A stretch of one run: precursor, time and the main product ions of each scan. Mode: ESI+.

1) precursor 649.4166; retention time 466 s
(117.096,305)
(131.076,242)
(157.128,181)
(175.138,487)
(233.177,167)
(347.167,162)
(389.253,321)
(405.205,264)
(429.286,177)
(447.289,158)
(463.257,219)
(471.385,739)
(472.375,171)
(521.297,171)
(613.410,305)
(613.904,226)
(620.413,447)
(620.915,167)
(621.420,219)
(637.385,227)
(649.416,9999)

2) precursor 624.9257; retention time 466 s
(87.050,762)
(103.045,2710)
(117.098,2754)
(137.108,684)
(147.070,1489)
(157.126,1065)
(175.137,2407)
(233.180,1255)
(303.146,1221)
(361.185,1445)
(389.254,701)
(415.972,675)
(419.224,909)
(429.286,788)
(477.277,1195)
(505.329,978)
(535.307,814)
(540.013,1160)
(591.404,796)
(593.354,1360)
(598.406,1645)
(598.906,1195)
(621.426,1654)
(621.919,1013)
(622.031,9999)
(623.032,2259)
(623.380,693)

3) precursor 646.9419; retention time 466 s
(103.043,5082)
(117.097,8041)
(175.138,6332)
(347.166,3667)
(405.208,4040)
(471.382,9750)
(579.351,3415)
(613.387,7001)
(643.429,9999)
(643.937,7206)

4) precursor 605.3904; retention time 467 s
(59.057,88)
(99.084,122)
(103.044,292)
(108.091,100)
(117.097,333)
(157.128,128)
(165.096,581)
(175.136,129)
(233.181,115)
(255.161,102)
(313.199,125)
(317.157,120)
(389.250,99)
(433.243,247)
(471.347,95)
(491.283,223)
(549.326,208)
(569.382,121)
(569.887,139)
(576.388,239)
(576.891,170)
(602.367,99)
(603.417,135)
(605.391,9999)

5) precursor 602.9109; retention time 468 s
(99.089,3044)
(103.043,3459)
(108.092,2932)
(115.078,3796)
(117.094,9999)
(165.095,5825)
(175.134,7519)
(186.128,4023)
(233.178,4587)
(313.193,2968)
(317.158,3908)
(429.283,3271)
(547.361,3532)
(549.337,4211)
(569.882,3156)
(576.384,6576)
(576.893,5639)
(599.397,3684)

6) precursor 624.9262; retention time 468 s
(103.044,994)
(115.078,774)
(117.097,1255)
(157.106,725)
(175.137,888)
(233.181,742)
(419.242,831)
(477.992,685)
(540.004,1027)
(593.352,1133)
(594.358,1035)
(598.402,1052)
(621.417,1752)
(621.912,1027)
(622.027,9999)
(622.410,766)
(623.033,1826)
(623.379,937)

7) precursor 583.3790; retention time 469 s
(117.095,361)
(175.131,283)
(389.212,479)
(505.303,280)
(547.371,298)
(554.372,542)
(583.377,9999)

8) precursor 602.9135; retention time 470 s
(117.096,5541)
(175.137,9999)
(335.189,3950)
(375.201,5334)
(491.282,7283)
(576.391,6562)
(599.405,6718)
(601.379,5691)

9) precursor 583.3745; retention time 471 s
(117.060,239)
(117.095,387)
(145.089,151)
(175.138,256)
(186.125,160)
(313.201,139)
(331.171,149)
(447.259,191)
(505.296,144)
(554.380,381)
(554.875,505)
(583.376,9999)

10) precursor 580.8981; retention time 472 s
(117.097,7499)
(175.103,5141)
(175.136,4858)
(301.167,3820)
(313.167,3867)
(313.202,5707)
(389.220,7548)
(389.255,4057)
(447.261,5942)
(487.327,4199)
(554.372,9999)
(554.874,6274)
(563.346,4953)

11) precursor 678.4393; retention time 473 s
(117.093,464)
(131.075,1092)
(157.125,327)
(175.135,418)
(642.430,373)
(642.921,354)
(643.411,308)
(678.437,9999)

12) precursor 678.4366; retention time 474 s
(103.044,305)
(117.096,757)
(131.076,578)
(175.139,327)
(233.176,196)
(389.249,206)
(487.325,235)
(642.434,329)
(678.436,9999)

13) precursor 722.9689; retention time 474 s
(99.087,258)
(115.080,217)
(117.098,1222)
(151.072,253)
(175.139,740)
(186.128,219)
(291.217,194)
(327.205,263)
(331.211,240)
(374.102,219)
(377.182,281)
(551.307,235)
(581.354,202)
(722.966,9999)

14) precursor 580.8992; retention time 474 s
(107.092,5571)
(117.095,9213)
(389.258,6357)
(447.256,9213)
(505.304,5859)
(554.384,9999)
(554.877,9071)
(563.329,6855)

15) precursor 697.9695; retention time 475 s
(87.050,2531)
(103.045,1847)
(117.097,9999)
(157.126,2634)
(175.137,5351)
(186.129,1681)
(233.177,4377)
(371.242,2510)
(372.252,1930)
(389.255,2842)
(507.291,1992)
(623.369,2386)
(671.440,1971)
(681.403,1784)
(694.463,5288)
(694.966,4834)
(695.469,1971)

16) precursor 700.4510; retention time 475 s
(89.065,135)
(103.044,117)
(115.077,99)
(117.095,693)
(131.074,107)
(157.109,111)
(158.080,114)
(175.138,368)
(186.127,188)
(233.181,231)
(235.121,95)
(244.168,104)
(313.201,158)
(389.269,165)
(391.197,151)
(429.279,106)
(447.292,111)
(449.234,159)
(507.279,146)
(565.324,249)
(566.332,106)
(623.364,240)
(671.447,149)
(671.950,152)
(681.415,312)
(682.412,123)
(700.449,9999)

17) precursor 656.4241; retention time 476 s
(87.050,117)
(99.086,128)
(108.089,185)
(117.096,336)
(118.098,119)
(137.110,166)
(147.071,147)
(157.111,150)
(175.137,388)
(233.180,143)
(313.197,143)
(361.186,153)
(389.252,134)
(419.228,204)
(420.228,148)
(447.289,117)
(535.300,201)
(591.335,160)
(593.358,143)
(620.402,189)
(620.908,170)
(627.422,143)
(627.931,159)
(651.384,145)
(653.406,151)
(656.424,9999)

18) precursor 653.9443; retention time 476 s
(87.052,4096)
(99.083,2922)
(108.092,2890)
(117.096,9579)
(131.075,3886)
(157.108,3584)
(175.137,9999)
(233.178,7319)
(313.199,2981)
(361.184,3825)
(477.264,2771)
(535.309,3674)
(593.345,3886)
(620.405,3313)
(620.912,4729)
(627.429,3432)
(627.911,2710)
(650.427,2832)
(650.750,3042)
(650.944,2319)
(651.386,3796)
(652.400,3313)

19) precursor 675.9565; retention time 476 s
(87.050,2058)
(99.086,1937)
(103.043,4262)
(117.095,8837)
(157.108,1985)
(175.136,9999)
(233.176,3679)
(313.197,2541)
(347.177,2469)
(348.172,2009)
(389.247,3269)
(390.254,2107)
(405.214,2517)
(429.290,2228)
(463.250,2905)
(521.290,2058)
(579.336,4865)
(637.381,3220)
(642.423,1888)
(649.429,2663)
(649.939,2590)
(672.444,6318)
(672.951,2881)
(673.445,2614)

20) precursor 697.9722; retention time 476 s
(103.044,4394)
(117.096,4965)
(147.066,1944)
(157.120,2632)
(158.077,1922)
(233.181,2883)
(331.218,2610)
(333.148,1831)
(367.202,2082)
(391.190,2311)
(449.232,1761)
(505.332,2036)
(565.318,2380)
(671.449,1784)
(671.942,1784)
(681.402,2722)
(693.961,2951)
(694.466,9999)
(694.969,5673)
(695.464,2311)

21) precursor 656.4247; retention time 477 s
(99.090,97)
(103.045,166)
(108.091,84)
(117.095,531)
(131.075,77)
(157.129,111)
(175.136,288)
(186.130,193)
(205.112,91)
(233.175,124)
(255.161,69)
(303.141,138)
(331.214,108)
(343.181,75)
(361.186,198)
(362.190,74)
(371.237,84)
(389.255,167)
(419.222,174)
(420.219,82)
(429.287,93)
(447.289,91)
(477.267,209)
(535.303,192)
(545.371,73)
(593.349,192)
(594.367,76)
(596.393,80)
(620.417,102)
(627.427,225)
(627.928,223)
(628.426,84)
(651.390,159)
(653.390,84)
(653.718,74)
(656.424,9999)

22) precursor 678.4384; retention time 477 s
(87.049,108)
(99.087,111)
(103.043,141)
(117.098,390)
(131.075,102)
(157.108,249)
(163.101,177)
(175.136,294)
(186.129,205)
(313.200,151)
(331.214,138)
(347.171,297)
(389.257,137)
(405.212,221)
(447.298,187)
(463.257,128)
(521.298,120)
(579.328,151)
(637.378,372)
(638.379,157)
(649.436,212)
(649.942,134)
(678.438,9999)

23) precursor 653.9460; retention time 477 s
(87.050,1401)
(99.083,1373)
(103.044,3254)
(115.083,1153)
(117.096,9999)
(131.077,1360)
(147.072,1648)
(157.107,1593)
(157.128,2129)
(172.095,1071)
(175.137,4382)
(186.127,1772)
(233.177,1922)
(291.222,1222)
(303.142,1222)
(313.199,2307)
(331.216,1498)
(361.189,1525)
(371.244,1415)
(419.225,1553)
(429.288,1113)
(447.299,1415)
(477.265,2074)
(535.312,1744)
(536.312,1071)
(593.353,2115)
(596.399,1153)
(621.425,1140)
(627.932,2595)
(628.393,1291)
(650.914,1113)
(651.400,2403)
(652.391,1360)

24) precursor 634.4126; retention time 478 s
(99.083,112)
(101.102,160)
(103.044,267)
(115.079,128)
(117.096,614)
(157.127,235)
(175.136,381)
(177.117,111)
(233.178,152)
(317.158,218)
(353.232,116)
(371.241,110)
(375.205,198)
(433.244,188)
(434.238,120)
(491.282,203)
(549.329,180)
(598.406,106)
(605.406,209)
(605.915,232)
(606.406,108)
(607.378,177)
(631.383,129)
(631.454,190)
(634.411,9999)

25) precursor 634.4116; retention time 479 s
(87.050,238)
(99.085,79)
(103.044,168)
(117.097,530)
(131.074,152)
(157.123,180)
(161.085,147)
(175.136,475)
(186.127,109)
(233.175,197)
(256.161,77)
(313.202,138)
(337.240,82)
(353.236,94)
(375.203,282)
(389.247,103)
(433.243,160)
(447.294,134)
(491.282,258)
(505.338,77)
(549.316,119)
(598.397,106)
(605.410,381)
(605.913,108)
(606.402,91)
(607.366,168)
(631.405,147)
(631.461,130)
(632.428,111)
(634.410,9999)

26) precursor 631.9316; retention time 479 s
(87.048,3545)
(99.085,2766)
(103.043,2391)
(108.090,2507)
(117.097,9999)
(157.126,4668)
(175.136,7348)
(186.126,2854)
(233.178,3862)
(255.155,2247)
(313.202,5390)
(375.194,3545)
(389.258,2306)
(433.245,3891)
(491.278,4726)
(549.323,4582)
(598.397,2910)
(605.406,7953)
(605.911,3112)
(607.365,4121)
(629.443,4091)

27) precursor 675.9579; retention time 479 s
(117.095,3237)
(131.076,1448)
(175.137,2571)
(233.176,2152)
(463.251,2304)
(579.332,1581)
(671.944,3066)
(672.450,9999)
(672.951,7978)
(673.452,2400)

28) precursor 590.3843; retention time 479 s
(117.096,825)
(131.076,1554)
(389.252,637)
(447.295,555)
(461.270,405)
(532.690,598)
(554.373,4946)
(554.875,3132)
(555.370,820)
(590.386,9999)

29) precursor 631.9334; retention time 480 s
(87.049,3042)
(103.043,7655)
(117.096,9999)
(157.106,3217)
(157.126,3181)
(175.136,5873)
(186.127,6083)
(233.180,3672)
(313.197,6186)
(371.242,3076)
(375.201,4336)
(389.250,3811)
(447.289,3881)
(491.279,2937)
(549.328,4685)
(605.401,4055)
(606.414,3252)
(607.365,3811)
(628.420,5209)
(628.927,4021)

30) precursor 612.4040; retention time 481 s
(99.085,317)
(117.096,480)
(175.138,335)
(233.177,243)
(371.248,228)
(447.258,246)
(576.385,264)
(583.398,447)
(583.904,385)
(612.399,9999)

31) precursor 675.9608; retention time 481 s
(103.044,3745)
(117.096,5258)
(175.136,2612)
(405.213,4536)
(579.346,3779)
(672.448,9999)
(672.953,6083)

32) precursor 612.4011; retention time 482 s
(87.050,194)
(108.091,178)
(117.096,481)
(175.138,469)
(255.158,217)
(313.205,287)
(331.176,210)
(389.212,245)
(447.256,229)
(505.297,189)
(583.391,603)
(583.883,250)
(584.400,201)
(609.365,178)
(612.397,9999)

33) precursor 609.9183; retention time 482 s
(117.095,9999)
(131.077,5078)
(175.137,9945)
(233.176,4460)
(279.234,7280)
(313.194,4255)
(583.403,6562)
(583.908,8256)
(606.727,4152)
(607.064,5639)
(607.391,4204)

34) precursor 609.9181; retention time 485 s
(117.058,4157)
(117.095,8915)
(157.125,3554)
(175.136,5302)
(186.127,2379)
(233.178,6415)
(313.203,2800)
(325.212,7377)
(326.226,5903)
(371.209,2710)
(389.254,2890)
(447.253,2680)
(505.294,2861)
(583.392,9999)
(583.899,4790)

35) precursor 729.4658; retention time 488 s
(87.051,231)
(99.085,197)
(103.043,176)
(108.089,323)
(115.083,140)
(117.096,858)
(131.077,140)
(133.090,146)
(157.108,265)
(157.129,302)
(158.076,117)
(175.136,917)
(177.117,165)
(186.129,305)
(207.124,176)
(215.150,138)
(233.181,249)
(313.202,241)
(331.211,388)
(333.153,144)
(389.253,329)
(391.194,123)
(447.298,270)
(449.237,206)
(507.282,261)
(508.273,149)
(623.365,417)
(681.404,218)
(700.969,133)
(729.470,9999)

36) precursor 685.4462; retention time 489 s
(81.035,160)
(99.088,135)
(101.102,86)
(103.045,186)
(117.095,396)
(147.070,72)
(157.107,119)
(175.138,333)
(177.120,74)
(186.129,175)
(233.179,203)
(303.179,80)
(313.201,230)
(343.183,91)
(361.180,113)
(371.241,148)
(389.252,265)
(419.230,204)
(447.298,148)
(477.270,376)
(505.337,97)
(535.307,206)
(593.348,254)
(621.420,89)
(651.393,167)
(652.396,89)
(656.439,169)
(656.943,99)
(685.446,9999)

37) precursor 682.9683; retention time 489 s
(99.086,4707)
(103.045,2342)
(115.083,2590)
(117.096,9999)
(147.067,2433)
(157.128,5629)
(175.137,7680)
(205.110,2274)
(233.179,7543)
(255.162,1937)
(313.199,2927)
(331.208,2116)
(361.190,3130)
(389.256,3603)
(419.229,4257)
(447.292,2252)
(477.269,1802)
(535.310,4909)
(536.314,2027)
(537.321,1711)
(593.355,3964)
(594.356,2951)
(651.398,4008)
(656.434,2116)
(656.956,3176)
(679.460,6420)
(679.944,2478)
(680.461,2342)
(681.425,2116)

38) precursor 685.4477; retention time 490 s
(81.037,125)
(99.087,153)
(103.042,135)
(117.096,519)
(157.107,134)
(157.124,111)
(175.137,402)
(197.117,76)
(205.113,129)
(233.177,141)
(291.224,111)
(313.200,170)
(331.213,91)
(361.183,245)
(371.247,76)
(389.253,224)
(419.229,226)
(420.235,84)
(447.294,161)
(477.268,191)
(487.329,80)
(505.330,174)
(535.318,111)
(563.372,76)
(593.357,220)
(649.434,79)
(651.388,257)
(656.440,107)
(657.452,89)
(685.447,9999)

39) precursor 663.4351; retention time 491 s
(99.088,176)
(103.045,232)
(108.091,100)
(117.095,424)
(131.077,93)
(157.125,166)
(175.135,359)
(176.142,101)
(186.127,147)
(233.182,149)
(313.206,171)
(331.210,93)
(354.072,115)
(357.190,97)
(375.197,205)
(389.253,223)
(433.242,332)
(447.296,93)
(491.283,207)
(549.323,105)
(563.375,117)
(607.371,496)
(608.374,147)
(634.424,183)
(634.935,206)
(635.423,90)
(661.466,216)
(663.434,9999)

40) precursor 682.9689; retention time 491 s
(99.087,1864)
(103.045,3835)
(115.083,1991)
(117.095,7543)
(147.072,2033)
(157.125,3347)
(175.137,4873)
(186.132,1716)
(205.110,1927)
(233.175,1843)
(291.219,2605)
(313.200,3454)
(331.209,1843)
(361.189,3432)
(389.260,4428)
(419.233,3325)
(447.298,3962)
(477.263,1843)
(535.316,2585)
(593.345,3283)
(651.396,4384)
(656.948,1673)
(679.458,9999)
(679.970,1907)
(680.461,1673)

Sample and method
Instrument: impact
Study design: Fecal metabolomics of mice infected with Trypanosoma cruzi (Chagas disease model) compared with uninfected mice. Feces were collected repeatedly from before infection up to 90 days post-infection.
Run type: pooled QC
Method: LC-MS C18 positive ESI, maXis Impact
Tags: Chagas, fecal, Trypanosoma cruzi
